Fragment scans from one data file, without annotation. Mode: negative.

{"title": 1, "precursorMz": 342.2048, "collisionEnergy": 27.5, "peakList": [[81.9911, 29], [121.0297, 5], [135.8461, 4], [178.8155, 4], [342.2047, 100]]}

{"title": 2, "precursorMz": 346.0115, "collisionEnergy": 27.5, "peakList": [[59.0138, 64], [60.0171, 5], [61.0179, 2], [61.9883, 100], [96.9602, 2], [158.0369, 2], [159.0334, 2], [201.0250, 8], [202.0271, 30], [203.0229, 33], [203.9998, 43], [204.0274, 11], [205.0014, 3], [256.8593, 4], [296.3391, 5], [296.8376, 6], [297.3378, 3], [297.8353, 2]]}

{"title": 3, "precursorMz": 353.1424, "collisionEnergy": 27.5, "peakList": [[84.9385, 3], [96.9601, 3], [99.9258, 16], [100.9338, 2], [115.9209, 3], [116.9286, 100], [117.9287, 6], [223.2062, 2], [353.1423, 13]]}

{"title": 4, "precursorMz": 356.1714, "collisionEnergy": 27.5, "peakList": [[61.9883, 100], [69.3624, 2]]}

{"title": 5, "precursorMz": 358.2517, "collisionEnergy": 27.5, "peakList": [[89.1323, 75], [90.1934, 78], [100.9647, 86], [113.2294, 89], [116.4912, 80], [118.9645, 92], [122.2899, 78], [140.6889, 89], [203.7571, 90], [230.3761, 90], [234.7142, 100]]}

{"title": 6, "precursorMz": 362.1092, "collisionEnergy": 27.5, "peakList": [[59.0139, 4], [61.9883, 100], [282.1139, 2]]}

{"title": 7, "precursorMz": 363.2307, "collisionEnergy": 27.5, "peakList": [[61.9882, 100], [253.2106, 16], [270.7524, 12]]}

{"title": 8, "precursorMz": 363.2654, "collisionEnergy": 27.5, "peakList": [[67.7220, 27], [69.6561, 100], [84.9092, 31], [141.0174, 26], [265.3806, 29]]}

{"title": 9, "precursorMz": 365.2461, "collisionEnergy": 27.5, "peakList": [[56.5893, 51], [57.6364, 52], [79.5754, 58], [98.7253, 63], [106.7817, 54], [177.5474, 61], [347.2589, 100]]}

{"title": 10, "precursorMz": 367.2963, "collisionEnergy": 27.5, "peakList": [[52.6916, 37], [67.3042, 26], [68.3006, 27], [69.6281, 89], [69.6319, 61], [73.9925, 26], [107.3467, 32], [110.0385, 33], [111.0087, 100]]}

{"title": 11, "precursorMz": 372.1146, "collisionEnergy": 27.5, "peakList": [[61.9883, 100], [147.0664, 3]]}

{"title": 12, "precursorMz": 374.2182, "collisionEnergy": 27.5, "peakList": [[61.9883, 100]]}

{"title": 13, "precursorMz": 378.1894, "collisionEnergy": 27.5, "peakList": [[61.9883, 100], [293.2121, 2], [378.1903, 5]]}

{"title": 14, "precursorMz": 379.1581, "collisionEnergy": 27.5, "peakList": [[84.9387, 7], [99.9258, 64], [100.9261, 3], [100.9335, 19], [115.9208, 19], [116.9286, 100], [117.9286, 5], [335.1679, 2], [361.1479, 3], [375.1253, 3], [379.1580, 95]]}

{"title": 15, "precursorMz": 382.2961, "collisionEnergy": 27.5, "peakList": [[59.0138, 100]]}

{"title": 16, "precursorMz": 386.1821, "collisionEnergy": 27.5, "peakList": [[61.9883, 100]]}

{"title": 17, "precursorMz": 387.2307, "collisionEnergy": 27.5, "peakList": [[59.0136, 100], [217.2006, 97], [251.1460, 91], [317.2738, 82]]}

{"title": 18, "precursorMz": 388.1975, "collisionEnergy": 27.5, "peakList": [[61.9883, 100]]}

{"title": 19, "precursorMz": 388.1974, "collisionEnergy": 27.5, "peakList": [[61.9883, 100]]}

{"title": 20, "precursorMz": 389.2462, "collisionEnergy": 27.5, "peakList": [[52.3540, 22], [52.4751, 21], [61.9883, 51], [69.3857, 100], [92.3188, 20], [97.3817, 23], [111.0779, 22], [134.9425, 26], [166.4287, 26], [282.6486, 23]]}

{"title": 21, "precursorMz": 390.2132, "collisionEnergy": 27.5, "peakList": [[61.9883, 100]]}

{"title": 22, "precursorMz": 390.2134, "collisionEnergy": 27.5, "peakList": [[61.9883, 100]]}

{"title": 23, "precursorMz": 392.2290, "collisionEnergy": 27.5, "peakList": [[61.9883, 100]]}

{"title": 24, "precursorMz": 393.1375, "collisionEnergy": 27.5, "peakList": [[61.9883, 25], [84.9387, 3], [99.9258, 100], [100.9262, 5], [100.9335, 25], [115.9207, 46], [116.9285, 95], [117.9287, 4], [225.1859, 11], [293.2122, 8], [306.0547, 3], [357.0746, 2], [357.1167, 3], [371.0951, 2], [375.1269, 31], [376.1282, 7], [389.1064, 5], [393.1379, 26]]}

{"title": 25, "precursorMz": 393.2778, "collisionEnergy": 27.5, "peakList": [[54.7395, 70], [70.8560, 100], [79.5032, 67], [119.9240, 76], [141.1990, 66]]}

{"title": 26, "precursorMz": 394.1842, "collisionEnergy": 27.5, "peakList": [[61.9883, 100], [316.1974, 2], [394.1843, 5]]}

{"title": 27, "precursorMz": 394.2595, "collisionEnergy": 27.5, "peakList": [[78.9589, 100], [110.9852, 92], [159.7985, 39], [160.8886, 46], [345.1260, 48]]}

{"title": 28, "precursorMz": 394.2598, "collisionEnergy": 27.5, "peakList": [[50.5340, 33], [69.2116, 100], [69.2156, 50], [71.6113, 28], [84.7911, 30], [98.2261, 67], [118.8996, 42], [130.6643, 32], [329.0649, 34]]}

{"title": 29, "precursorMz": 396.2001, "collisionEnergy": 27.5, "peakList": [[61.9883, 100], [396.2000, 8]]}

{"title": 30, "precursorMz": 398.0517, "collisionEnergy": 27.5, "peakList": [[61.9883, 100], [335.0561, 2]]}

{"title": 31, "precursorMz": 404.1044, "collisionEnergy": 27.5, "peakList": [[61.9883, 100]]}

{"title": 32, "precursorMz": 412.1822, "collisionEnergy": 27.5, "peakList": [[61.9883, 100]]}

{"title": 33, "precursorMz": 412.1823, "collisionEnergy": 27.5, "peakList": [[59.0138, 3], [61.9883, 100]]}

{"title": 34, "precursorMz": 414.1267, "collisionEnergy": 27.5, "peakList": [[61.9882, 5], [96.9600, 51], [99.9259, 100], [100.9259, 5], [100.9335, 6], [115.9208, 20], [116.9285, 33], [118.8998, 88], [119.9077, 14], [134.8948, 68], [135.9029, 29], [360.1397, 48], [374.1195, 6], [378.1073, 6], [378.1500, 77], [379.1521, 9], [392.1288, 7], [414.1277, 21]]}

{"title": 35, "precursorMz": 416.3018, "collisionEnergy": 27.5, "peakList": [[58.0757, 17], [116.9287, 100], [118.9001, 23], [265.2050, 24], [289.1937, 21], [305.2668, 19], [335.1747, 29], [388.0074, 20]]}

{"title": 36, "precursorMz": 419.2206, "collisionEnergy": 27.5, "peakList": [[59.0139, 27], [61.9884, 54], [119.0507, 23], [192.0427, 36], [331.2633, 22], [340.9734, 23], [401.2326, 100]]}

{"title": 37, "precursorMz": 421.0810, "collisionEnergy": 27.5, "peakList": [[111.0453, 3], [152.0115, 13], [191.0715, 2], [194.0584, 17], [209.0818, 100], [210.0853, 6], [210.9918, 8], [421.0809, 4]]}

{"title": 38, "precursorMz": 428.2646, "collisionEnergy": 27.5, "peakList": [[59.0138, 5], [61.9883, 5], [96.9601, 60], [99.9258, 100], [100.9336, 8], [115.9206, 16], [116.9284, 21], [118.8998, 90], [119.8998, 4], [119.9077, 8], [134.8948, 38], [135.9026, 29], [305.0491, 26], [323.0589, 36], [341.0253, 7], [374.1176, 6], [392.1292, 41], [393.1317, 6]]}

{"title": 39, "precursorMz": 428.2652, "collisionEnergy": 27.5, "peakList": [[50.8995, 9], [59.0136, 14], [61.0505, 10], [61.9883, 30], [96.9598, 52], [99.9260, 97], [115.9206, 19], [116.9287, 25], [118.8997, 100], [125.9776, 9], [134.8943, 36], [135.9025, 25], [392.1286, 47]]}

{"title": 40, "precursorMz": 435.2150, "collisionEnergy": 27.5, "peakList": [[59.0138, 100], [61.9882, 57], [88.9882, 42], [98.8941, 41], [103.0144, 53], [155.1077, 46], [223.0978, 82], [337.0943, 47], [353.0816, 96], [367.2189, 42], [429.1293, 49]]}

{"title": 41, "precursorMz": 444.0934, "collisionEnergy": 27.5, "peakList": [[61.9883, 100]]}

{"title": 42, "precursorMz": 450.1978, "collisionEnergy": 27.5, "peakList": [[59.0138, 6], [61.9883, 100], [96.9601, 8], [387.1662, 4]]}

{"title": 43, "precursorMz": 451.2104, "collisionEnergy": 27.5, "peakList": [[59.0137, 84], [61.9883, 46], [72.9930, 30], [84.8976, 26], [93.0345, 85], [173.0460, 46], [179.0332, 28], [269.2682, 25], [345.6667, 24], [368.7169, 27], [451.2126, 100]]}

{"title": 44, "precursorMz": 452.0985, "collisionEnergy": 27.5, "peakList": [[59.0137, 20], [61.9882, 38], [103.9205, 10], [125.8732, 64], [142.8740, 9], [157.8636, 10], [192.0929, 9], [193.0661, 9], [264.0425, 11], [281.1398, 10], [292.0361, 21], [311.6954, 9], [320.0316, 31], [321.0392, 16], [335.0547, 58], [368.9118, 9], [394.0686, 31], [409.0917, 100]]}

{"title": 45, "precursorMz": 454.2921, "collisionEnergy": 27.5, "peakList": [[61.9883, 100]]}

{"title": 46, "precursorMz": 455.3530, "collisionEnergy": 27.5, "peakList": [[69.3893, 2], [407.3327, 1], [455.3530, 100]]}

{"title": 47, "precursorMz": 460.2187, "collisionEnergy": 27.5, "peakList": [[59.0138, 5], [61.9883, 100]]}

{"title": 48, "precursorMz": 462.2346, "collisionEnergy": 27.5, "peakList": [[59.0137, 2], [61.9883, 100], [97.0294, 3]]}

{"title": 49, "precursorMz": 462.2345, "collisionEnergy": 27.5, "peakList": [[59.0138, 3], [61.9883, 100]]}

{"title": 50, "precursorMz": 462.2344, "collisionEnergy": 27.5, "peakList": [[61.9883, 100], [78.9591, 2]]}

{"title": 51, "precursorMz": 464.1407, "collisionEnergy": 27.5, "peakList": [[61.9883, 100]]}

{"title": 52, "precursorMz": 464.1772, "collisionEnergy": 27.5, "peakList": [[59.0138, 2], [61.9883, 100]]}

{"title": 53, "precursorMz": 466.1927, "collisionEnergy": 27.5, "peakList": [[61.9883, 100]]}

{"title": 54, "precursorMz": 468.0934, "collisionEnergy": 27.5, "peakList": [[59.0139, 91], [61.9883, 100], [99.0090, 35], [100.9138, 27], [103.9199, 32], [116.9288, 75], [126.1356, 29], [135.0433, 32], [194.2089, 38], [321.3209, 31], [358.0382, 33], [366.0725, 39]]}

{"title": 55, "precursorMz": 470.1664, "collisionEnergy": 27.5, "peakList": [[59.0138, 4], [61.9883, 100]]}

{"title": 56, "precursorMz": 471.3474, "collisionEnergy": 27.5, "peakList": [[61.9883, 3], [105.0966, 1], [299.1789, 1], [471.3475, 100]]}

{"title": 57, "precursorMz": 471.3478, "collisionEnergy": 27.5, "peakList": [[471.3475, 100]]}

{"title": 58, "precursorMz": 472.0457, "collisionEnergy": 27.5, "peakList": [[59.0139, 2], [61.9882, 2], [125.8731, 6], [127.8704, 7], [159.8596, 4], [160.8421, 11], [162.8391, 100], [185.8760, 3], [254.9879, 2], [400.1097, 3], [434.0720, 16], [436.0690, 34], [437.0725, 3], [472.0456, 3]]}

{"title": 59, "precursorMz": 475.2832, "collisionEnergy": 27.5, "peakList": [[58.0632, 35], [59.0137, 100], [61.9881, 66], [84.1055, 38], [89.0247, 55], [93.0612, 39], [151.0397, 43], [155.1458, 39], [162.8390, 53], [185.1539, 40], [276.7541, 41], [442.1985, 60]]}

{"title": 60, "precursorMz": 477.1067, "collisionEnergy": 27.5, "peakList": [[78.9590, 4], [110.9851, 3], [124.0166, 3], [125.0609, 3], [152.0115, 20], [167.0111, 3], [197.1184, 2], [205.0869, 2], [208.0739, 12], [223.0974, 100], [224.1009, 3], [253.0021, 3], [291.1967, 3], [309.2068, 5], [477.1115, 3]]}

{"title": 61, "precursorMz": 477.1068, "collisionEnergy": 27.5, "peakList": [[59.0138, 3], [61.9883, 4], [99.9258, 10], [100.9336, 8], [115.9208, 15], [116.9286, 100], [117.9287, 3], [373.0964, 3], [391.1066, 3], [433.1179, 5], [477.1072, 12]]}

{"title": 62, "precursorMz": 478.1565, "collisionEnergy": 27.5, "peakList": [[59.0138, 7], [61.9883, 100], [71.0138, 3], [89.0244, 3], [101.0246, 2], [166.0273, 3], [181.0507, 4], [225.1133, 4], [243.1236, 2], [327.0866, 3], [342.1104, 4], [357.1341, 8], [375.1450, 3], [405.1560, 5]]}

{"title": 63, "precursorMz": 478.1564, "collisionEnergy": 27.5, "peakList": [[59.0138, 3], [61.9883, 100]]}

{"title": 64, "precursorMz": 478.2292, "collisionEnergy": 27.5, "peakList": [[61.9883, 100]]}

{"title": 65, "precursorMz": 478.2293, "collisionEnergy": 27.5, "peakList": [[61.9883, 100]]}

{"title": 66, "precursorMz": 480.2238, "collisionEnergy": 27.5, "peakList": [[61.9883, 100]]}

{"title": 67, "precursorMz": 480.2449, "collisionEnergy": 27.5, "peakList": [[61.9883, 100]]}

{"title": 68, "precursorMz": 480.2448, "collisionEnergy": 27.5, "peakList": [[61.9883, 100]]}

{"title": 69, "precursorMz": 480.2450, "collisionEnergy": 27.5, "peakList": [[61.9883, 100]]}

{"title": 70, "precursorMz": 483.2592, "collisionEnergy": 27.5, "peakList": [[59.0137, 100], [83.0138, 2]]}

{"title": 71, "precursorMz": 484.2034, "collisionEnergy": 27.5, "peakList": [[61.9883, 100]]}

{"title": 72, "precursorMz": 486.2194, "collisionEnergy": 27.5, "peakList": [[61.9883, 100]]}

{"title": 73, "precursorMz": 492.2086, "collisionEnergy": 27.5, "peakList": [[59.0138, 4], [61.9883, 100]]}

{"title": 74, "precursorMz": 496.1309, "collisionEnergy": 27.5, "peakList": [[61.9883, 100]]}

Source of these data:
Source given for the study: Rostellularia procumbens
Mass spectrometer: Q Exactive
Title: Reference metabolome of Rostellularia procumbens, several tissues, redundant spectra removed
